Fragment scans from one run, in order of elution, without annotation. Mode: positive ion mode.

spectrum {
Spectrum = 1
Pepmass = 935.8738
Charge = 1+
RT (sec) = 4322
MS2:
(579.570, 54%)
(606.625, 58%)
(607.604, 73%)
(608.624, 53%)
(634.659, 87%)
(635.628, 100%)
(636.658, 78%)
(661.645, 53%)
(662.626, 51%)
(918.929, 93%)
}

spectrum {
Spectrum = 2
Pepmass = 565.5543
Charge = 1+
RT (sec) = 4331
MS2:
(127.129, 27%)
(155.173, 29%)
(239.295, 22%)
(253.272, 26%)
(281.269, 60%)
(291.273, 51%)
(308.253, 18%)
(309.305, 100%)
(547.634, 20%)
(548.415, 22%)
}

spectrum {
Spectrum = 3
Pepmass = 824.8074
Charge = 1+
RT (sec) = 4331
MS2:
(96.966, 6%)
(110.898, 5%)
(184.073, 100%)
(265.093, 7%)
(444.112, 6%)
(465.923, 7%)
(551.511, 11%)
(607.524, 6%)
(733.923, 8%)
(807.506, 7%)
}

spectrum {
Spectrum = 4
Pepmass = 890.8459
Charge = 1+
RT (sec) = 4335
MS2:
(409.452, 14%)
(585.612, 60%)
(591.478, 67%)
(608.712, 73%)
(634.854, 77%)
(824.016, 30%)
(831.772, 67%)
(853.722, 100%)
(855.305, 47%)
(874.746, 29%)
}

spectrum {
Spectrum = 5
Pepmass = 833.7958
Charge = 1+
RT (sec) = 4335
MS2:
(97.101, 5%)
(106.111, 3%)
(184.073, 100%)
(185.077, 23%)
(186.077, 15%)
(257.247, 10%)
(271.262, 4%)
(300.871, 3%)
(310.954, 3%)
(527.091, 3%)
}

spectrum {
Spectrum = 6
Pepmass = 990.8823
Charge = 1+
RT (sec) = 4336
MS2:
(623.496, 55%)
(624.702, 28%)
(625.605, 38%)
(645.730, 29%)
(653.567, 16%)
(707.725, 100%)
(708.716, 54%)
(709.627, 56%)
(710.749, 23%)
(973.951, 19%)
}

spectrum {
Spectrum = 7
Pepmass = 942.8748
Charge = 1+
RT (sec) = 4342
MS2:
(592.676, 6%)
(615.802, 6%)
(631.647, 4%)
(655.598, 6%)
(658.076, 5%)
(658.732, 5%)
(660.791, 4%)
(912.116, 4%)
(924.396, 4%)
(925.767, 100%)
}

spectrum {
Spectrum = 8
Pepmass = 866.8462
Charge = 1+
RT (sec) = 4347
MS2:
(539.640, 23%)
(563.557, 15%)
(565.694, 21%)
(566.625, 30%)
(567.705, 24%)
(579.708, 15%)
(592.680, 82%)
(593.706, 95%)
(848.998, 37%)
(849.870, 100%)
}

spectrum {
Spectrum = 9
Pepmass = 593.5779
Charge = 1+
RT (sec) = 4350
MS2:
(151.140, 52%)
(170.088, 42%)
(179.223, 47%)
(265.328, 68%)
(290.231, 55%)
(292.332, 44%)
(308.331, 97%)
(310.369, 100%)
(336.400, 66%)
(337.386, 40%)
}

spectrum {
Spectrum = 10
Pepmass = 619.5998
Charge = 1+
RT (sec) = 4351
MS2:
(205.082, 22%)
(279.172, 22%)
(281.345, 30%)
(289.325, 26%)
(308.325, 37%)
(309.344, 29%)
(336.393, 27%)
(345.307, 26%)
(351.218, 27%)
(363.416, 100%)
}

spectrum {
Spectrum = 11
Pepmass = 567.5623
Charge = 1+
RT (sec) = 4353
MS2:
(140.017, 30%)
(155.203, 34%)
(181.109, 28%)
(253.254, 100%)
(264.310, 61%)
(291.304, 36%)
(293.342, 90%)
(299.301, 30%)
(310.345, 99%)
(327.382, 28%)
}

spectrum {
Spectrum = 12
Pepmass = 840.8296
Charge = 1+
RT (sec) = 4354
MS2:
(464.960, 18%)
(501.292, 18%)
(516.305, 20%)
(559.954, 12%)
(590.471, 28%)
(619.166, 32%)
(696.781, 19%)
(795.549, 25%)
(814.110, 24%)
(822.534, 100%)
}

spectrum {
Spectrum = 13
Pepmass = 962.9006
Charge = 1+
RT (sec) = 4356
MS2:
(577.559, 38%)
(578.595, 94%)
(579.581, 80%)
(635.615, 16%)
(661.676, 34%)
(662.703, 75%)
(663.680, 100%)
(688.669, 56%)
(689.678, 82%)
(945.945, 67%)
}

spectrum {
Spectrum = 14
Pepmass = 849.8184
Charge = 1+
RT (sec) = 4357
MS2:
(538.542, 20%)
(539.539, 18%)
(563.654, 15%)
(564.659, 54%)
(565.638, 56%)
(566.650, 18%)
(567.558, 33%)
(591.692, 30%)
(592.638, 85%)
(593.602, 100%)
}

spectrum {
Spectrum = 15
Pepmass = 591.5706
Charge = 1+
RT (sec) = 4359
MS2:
(169.138, 14%)
(253.304, 31%)
(265.310, 19%)
(281.069, 23%)
(291.261, 66%)
(307.373, 33%)
(308.350, 16%)
(309.249, 100%)
(323.377, 36%)
(574.388, 14%)
}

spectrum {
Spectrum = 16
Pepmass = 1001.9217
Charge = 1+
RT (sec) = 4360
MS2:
(501.680, 68%)
(651.913, 72%)
(702.644, 42%)
(735.858, 65%)
(837.966, 41%)
(954.180, 90%)
(966.282, 44%)
(978.757, 44%)
(984.252, 100%)
(985.969, 66%)
}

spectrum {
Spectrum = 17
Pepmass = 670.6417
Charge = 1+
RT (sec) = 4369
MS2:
(265.310, 65%)
(336.348, 100%)
(374.298, 79%)
(388.372, 84%)
(454.271, 60%)
(483.457, 54%)
(599.559, 65%)
(610.708, 69%)
(652.779, 56%)
(653.754, 89%)
}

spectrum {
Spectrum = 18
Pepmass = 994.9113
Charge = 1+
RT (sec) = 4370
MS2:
(645.695, 12%)
(647.727, 11%)
(648.702, 23%)
(649.756, 24%)
(695.633, 5%)
(709.738, 6%)
(711.646, 8%)
(735.718, 6%)
(977.305, 8%)
(977.920, 100%)
}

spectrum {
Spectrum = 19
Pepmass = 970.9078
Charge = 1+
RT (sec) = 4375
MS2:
(95.085, 100%)
(109.101, 49%)
(156.056, 37%)
(184.073, 79%)
(336.979, 38%)
(415.822, 36%)
(535.740, 34%)
(672.693, 35%)
(722.970, 36%)
(918.153, 42%)
}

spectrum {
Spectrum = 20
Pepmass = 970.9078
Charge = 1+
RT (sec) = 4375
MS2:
(601.703, 53%)
(602.653, 74%)
(639.546, 17%)
(686.768, 16%)
(687.815, 30%)
(688.698, 45%)
(714.793, 43%)
(952.219, 31%)
(953.038, 84%)
(954.069, 100%)
}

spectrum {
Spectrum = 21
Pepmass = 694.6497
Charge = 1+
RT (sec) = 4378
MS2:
(109.103, 23%)
(184.073, 100%)
(246.843, 24%)
(329.709, 22%)
(383.679, 21%)
(388.023, 21%)
(453.916, 22%)
(530.219, 22%)
(580.514, 22%)
(673.369, 24%)
}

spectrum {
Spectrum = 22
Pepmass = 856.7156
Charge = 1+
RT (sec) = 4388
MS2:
(183.986, 33%)
(312.236, 16%)
(430.339, 14%)
(451.040, 63%)
(516.404, 40%)
(534.093, 17%)
(594.946, 13%)
(629.787, 21%)
(828.022, 56%)
(838.855, 100%)
}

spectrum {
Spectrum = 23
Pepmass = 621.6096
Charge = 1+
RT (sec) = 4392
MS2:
(262.151, 44%)
(308.717, 89%)
(309.384, 68%)
(323.390, 42%)
(365.393, 75%)
(375.314, 56%)
(393.374, 100%)
(520.387, 43%)
(565.528, 47%)
(604.535, 44%)
}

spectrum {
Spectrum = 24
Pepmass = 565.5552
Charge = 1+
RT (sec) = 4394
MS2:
(155.150, 30%)
(169.145, 22%)
(183.160, 25%)
(253.230, 23%)
(281.305, 65%)
(282.327, 18%)
(291.303, 41%)
(297.305, 24%)
(309.305, 100%)
(547.594, 24%)
}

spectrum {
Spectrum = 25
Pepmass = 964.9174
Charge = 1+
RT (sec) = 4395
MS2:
(577.646, 29%)
(578.562, 72%)
(579.660, 81%)
(663.677, 32%)
(664.745, 89%)
(665.771, 69%)
(689.771, 16%)
(690.741, 76%)
(691.719, 100%)
(948.152, 22%)
}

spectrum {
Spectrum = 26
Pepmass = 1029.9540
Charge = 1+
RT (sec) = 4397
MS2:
(969.798, 36%)
(972.333, 34%)
(984.001, 42%)
(987.290, 29%)
(991.868, 49%)
(993.479, 38%)
(998.522, 32%)
(999.814, 100%)
(1011.193, 65%)
(1012.121, 54%)
}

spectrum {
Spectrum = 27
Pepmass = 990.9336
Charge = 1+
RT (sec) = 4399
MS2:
(578.568, 30%)
(579.564, 20%)
(604.578, 37%)
(605.600, 32%)
(689.682, 30%)
(690.668, 89%)
(691.685, 100%)
(716.666, 22%)
(717.699, 28%)
(973.947, 38%)
}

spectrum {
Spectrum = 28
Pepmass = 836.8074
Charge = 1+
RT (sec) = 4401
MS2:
(329.314, 32%)
(795.227, 32%)
(796.235, 35%)
(798.625, 67%)
(800.629, 87%)
(816.559, 31%)
(818.361, 100%)
(819.899, 32%)
(826.348, 89%)
(828.401, 78%)
}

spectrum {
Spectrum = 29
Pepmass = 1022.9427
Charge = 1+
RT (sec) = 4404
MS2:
(673.758, 19%)
(675.806, 7%)
(676.688, 11%)
(677.804, 16%)
(723.768, 7%)
(738.748, 6%)
(739.779, 7%)
(764.933, 5%)
(1004.958, 5%)
(1005.979, 100%)
}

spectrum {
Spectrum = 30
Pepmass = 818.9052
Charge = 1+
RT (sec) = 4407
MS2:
(225.213, 29%)
(472.294, 29%)
(566.544, 59%)
(652.426, 22%)
(792.068, 21%)
(793.019, 25%)
(798.943, 27%)
(800.422, 100%)
(801.711, 71%)
(812.024, 43%)
}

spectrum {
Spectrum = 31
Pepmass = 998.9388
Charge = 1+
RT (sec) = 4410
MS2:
(95.086, 81%)
(184.073, 100%)
(246.857, 64%)
(289.251, 85%)
(338.883, 62%)
(436.135, 70%)
(565.712, 62%)
(576.331, 62%)
(746.516, 93%)
(819.916, 65%)
}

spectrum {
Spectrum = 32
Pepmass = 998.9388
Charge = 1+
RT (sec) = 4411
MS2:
(648.731, 8%)
(649.706, 10%)
(671.755, 6%)
(699.675, 11%)
(952.164, 7%)
(954.219, 7%)
(967.298, 16%)
(980.183, 10%)
(981.170, 28%)
(982.084, 100%)
}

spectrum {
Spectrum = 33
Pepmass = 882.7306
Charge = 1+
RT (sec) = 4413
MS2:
(276.266, 52%)
(517.397, 55%)
(598.641, 86%)
(599.458, 70%)
(610.728, 51%)
(717.058, 65%)
(853.432, 91%)
(854.932, 42%)
(860.427, 100%)
(863.943, 68%)
}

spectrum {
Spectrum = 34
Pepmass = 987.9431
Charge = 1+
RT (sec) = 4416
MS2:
(604.550, 44%)
(688.053, 100%)
(688.879, 27%)
(720.121, 31%)
(775.870, 22%)
(952.148, 43%)
(957.423, 26%)
(966.197, 60%)
(967.287, 28%)
(970.973, 53%)
}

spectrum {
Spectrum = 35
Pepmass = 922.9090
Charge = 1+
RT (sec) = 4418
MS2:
(96.119, 10%)
(184.073, 100%)
(231.202, 11%)
(333.156, 10%)
(384.202, 11%)
(482.537, 10%)
(689.289, 10%)
(695.023, 10%)
(756.959, 10%)
(809.719, 13%)
}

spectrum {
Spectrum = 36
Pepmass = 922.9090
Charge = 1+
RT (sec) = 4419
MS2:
(537.544, 23%)
(623.908, 28%)
(635.513, 25%)
(648.799, 56%)
(649.692, 35%)
(677.776, 22%)
(883.276, 25%)
(888.353, 29%)
(904.877, 72%)
(905.842, 100%)
}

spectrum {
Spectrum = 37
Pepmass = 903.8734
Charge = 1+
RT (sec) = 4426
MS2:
(537.663, 7%)
(549.382, 5%)
(551.518, 5%)
(563.654, 6%)
(565.663, 7%)
(593.784, 5%)
(619.768, 7%)
(621.849, 11%)
(635.709, 7%)
(647.674, 100%)
}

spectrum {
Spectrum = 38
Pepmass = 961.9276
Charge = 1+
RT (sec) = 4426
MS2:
(403.745, 9%)
(578.789, 7%)
(696.117, 5%)
(769.459, 5%)
(922.132, 24%)
(923.047, 10%)
(924.423, 13%)
(944.768, 11%)
(954.155, 10%)
(961.921, 100%)
}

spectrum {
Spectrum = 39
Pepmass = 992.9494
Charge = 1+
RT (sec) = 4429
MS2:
(577.574, 30%)
(578.636, 92%)
(579.574, 66%)
(606.608, 46%)
(607.609, 33%)
(691.706, 68%)
(692.672, 86%)
(693.693, 100%)
(718.727, 67%)
(719.691, 82%)
}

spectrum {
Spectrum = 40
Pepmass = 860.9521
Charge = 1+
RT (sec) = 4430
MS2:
(283.245, 57%)
(382.206, 36%)
(474.468, 48%)
(500.919, 45%)
(533.925, 44%)
(580.689, 76%)
(732.951, 65%)
(825.866, 100%)
(832.537, 53%)
(838.979, 44%)
}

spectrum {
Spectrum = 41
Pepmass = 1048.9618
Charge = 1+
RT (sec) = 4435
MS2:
(740.810, 41%)
(918.969, 37%)
(1007.289, 71%)
(1008.256, 100%)
(1009.330, 82%)
(1010.524, 87%)
(1019.276, 40%)
(1025.599, 45%)
(1028.181, 31%)
(1031.105, 37%)
}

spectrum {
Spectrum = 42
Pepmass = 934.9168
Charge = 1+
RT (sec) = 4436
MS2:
(113.092, 7%)
(184.073, 100%)
(295.725, 7%)
(305.988, 8%)
(626.008, 7%)
(636.599, 8%)
(786.766, 6%)
(810.593, 6%)
(869.351, 7%)
(929.220, 7%)
}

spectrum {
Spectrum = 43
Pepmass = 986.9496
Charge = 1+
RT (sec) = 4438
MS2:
(575.598, 15%)
(577.448, 15%)
(603.618, 75%)
(631.651, 9%)
(687.638, 100%)
(689.966, 10%)
(713.708, 12%)
(715.862, 7%)
(969.860, 62%)
(971.005, 9%)
}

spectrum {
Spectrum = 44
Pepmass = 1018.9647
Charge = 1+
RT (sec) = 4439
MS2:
(603.612, 25%)
(604.557, 56%)
(605.602, 45%)
(632.667, 14%)
(691.743, 15%)
(717.745, 32%)
(718.699, 73%)
(719.738, 100%)
(1001.086, 15%)
(1001.976, 28%)
}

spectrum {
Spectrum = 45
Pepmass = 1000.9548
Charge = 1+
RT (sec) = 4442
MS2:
(589.614, 14%)
(617.660, 11%)
(673.654, 20%)
(701.779, 66%)
(717.084, 8%)
(727.820, 18%)
(954.899, 8%)
(965.304, 7%)
(983.117, 18%)
(984.048, 100%)
}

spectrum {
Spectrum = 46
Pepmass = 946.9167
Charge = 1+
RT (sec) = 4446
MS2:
(313.233, 38%)
(548.609, 31%)
(647.685, 39%)
(673.829, 46%)
(699.615, 49%)
(727.822, 35%)
(887.589, 31%)
(910.074, 29%)
(928.705, 62%)
(929.880, 100%)
}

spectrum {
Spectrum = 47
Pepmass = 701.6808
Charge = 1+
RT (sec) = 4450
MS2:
(179.181, 13%)
(219.160, 24%)
(289.266, 37%)
(307.351, 47%)
(335.324, 11%)
(363.449, 26%)
(391.483, 100%)
(419.463, 71%)
(435.444, 11%)
(683.463, 25%)
}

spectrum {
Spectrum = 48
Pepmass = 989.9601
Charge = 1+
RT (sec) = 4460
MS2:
(578.597, 47%)
(603.724, 24%)
(604.665, 27%)
(605.658, 25%)
(688.756, 20%)
(689.689, 59%)
(690.844, 100%)
(716.856, 53%)
(971.657, 31%)
(973.047, 47%)
}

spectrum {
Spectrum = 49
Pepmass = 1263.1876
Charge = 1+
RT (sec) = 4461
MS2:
(281.101, 25%)
(645.824, 33%)
(817.822, 20%)
(868.749, 34%)
(1098.182, 29%)
(1204.268, 32%)
(1220.119, 43%)
(1233.115, 61%)
(1245.560, 100%)
(1246.320, 76%)
}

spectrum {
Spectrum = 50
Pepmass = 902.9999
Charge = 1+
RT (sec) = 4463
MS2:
(549.869, 3%)
(577.618, 4%)
(601.649, 4%)
(603.655, 100%)
(605.755, 7%)
(629.684, 5%)
(631.703, 4%)
(844.640, 3%)
(884.592, 5%)
(885.875, 33%)
}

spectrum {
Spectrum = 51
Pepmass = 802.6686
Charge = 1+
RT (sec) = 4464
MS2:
(184.019, 100%)
(185.006, 1%)
(532.516, 1%)
(661.798, 2%)
(690.894, 1%)
(704.502, 1%)
(717.364, 2%)
(742.882, 1%)
(760.676, 1%)
(784.895, 6%)
}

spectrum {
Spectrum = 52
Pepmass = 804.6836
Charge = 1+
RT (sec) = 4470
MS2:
(183.981, 100%)
(185.093, 4%)
(186.026, 2%)
(566.575, 2%)
(621.638, 2%)
(744.883, 2%)
(761.408, 3%)
(768.697, 4%)
(786.464, 5%)
(787.273, 4%)
}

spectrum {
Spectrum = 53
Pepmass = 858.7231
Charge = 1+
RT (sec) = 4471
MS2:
(183.989, 100%)
(185.055, 19%)
(186.048, 4%)
(478.976, 2%)
(616.923, 2%)
(676.102, 2%)
(772.939, 2%)
(840.653, 12%)
(841.710, 14%)
(849.494, 2%)
}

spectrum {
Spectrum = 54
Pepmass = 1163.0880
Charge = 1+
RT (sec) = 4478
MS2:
(715.695, 19%)
(721.324, 19%)
(784.714, 21%)
(861.807, 100%)
(873.745, 24%)
(889.979, 42%)
(1108.235, 26%)
(1111.462, 29%)
(1119.880, 22%)
(1134.331, 28%)
}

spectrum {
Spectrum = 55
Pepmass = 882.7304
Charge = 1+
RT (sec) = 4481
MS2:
(183.955, 100%)
(184.917, 4%)
(592.632, 4%)
(600.596, 4%)
(614.524, 7%)
(616.492, 5%)
(823.710, 5%)
(850.713, 4%)
(865.003, 9%)
(866.082, 5%)
}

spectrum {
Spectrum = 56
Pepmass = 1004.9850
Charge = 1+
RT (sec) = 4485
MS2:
(592.670, 11%)
(648.654, 11%)
(649.727, 17%)
(677.728, 12%)
(704.779, 29%)
(705.742, 33%)
(730.836, 13%)
(731.889, 40%)
(970.270, 11%)
(987.981, 100%)
}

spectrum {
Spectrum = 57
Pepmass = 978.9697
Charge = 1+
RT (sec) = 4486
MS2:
(574.596, 32%)
(579.506, 26%)
(649.781, 25%)
(677.821, 43%)
(678.744, 43%)
(704.853, 57%)
(705.731, 100%)
(960.313, 27%)
(961.070, 48%)
(961.991, 84%)
}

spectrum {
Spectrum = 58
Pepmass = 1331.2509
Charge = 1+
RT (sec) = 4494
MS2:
(395.029, 11%)
(519.700, 16%)
(589.371, 8%)
(810.057, 11%)
(821.032, 8%)
(833.335, 8%)
(1091.056, 11%)
(1159.171, 10%)
(1305.012, 11%)
(1315.225, 100%)
}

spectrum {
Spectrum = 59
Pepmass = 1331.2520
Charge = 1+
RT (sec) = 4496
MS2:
(353.377, 24%)
(471.545, 17%)
(483.733, 30%)
(579.612, 17%)
(915.703, 21%)
(954.647, 14%)
(995.293, 18%)
(1001.494, 16%)
(1313.337, 44%)
(1314.364, 100%)
}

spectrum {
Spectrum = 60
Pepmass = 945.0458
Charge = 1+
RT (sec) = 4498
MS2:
(606.009, 9%)
(899.901, 7%)
(901.863, 8%)
(907.075, 11%)
(908.791, 12%)
(910.730, 8%)
(912.513, 7%)
(926.384, 22%)
(927.719, 66%)
(945.055, 100%)
}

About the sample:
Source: Homo sapiens
Instrument: LTQ Orbitrap Velos
Study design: Human Calu-3 lung cells were infected with pandemic H1N1 influenza virus (Cal04) or mock-infected, and lipids were profiled over a time course. Five biological replicates per condition and time point were collected.
Strain: Calu-3
Extract: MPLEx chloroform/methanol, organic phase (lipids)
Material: cultured lung cells, lipid extract
Treatment: mock infection
Method: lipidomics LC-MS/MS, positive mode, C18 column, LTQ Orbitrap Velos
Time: 36 h
Title: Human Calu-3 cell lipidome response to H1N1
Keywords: omics, lipidomics, H7N9
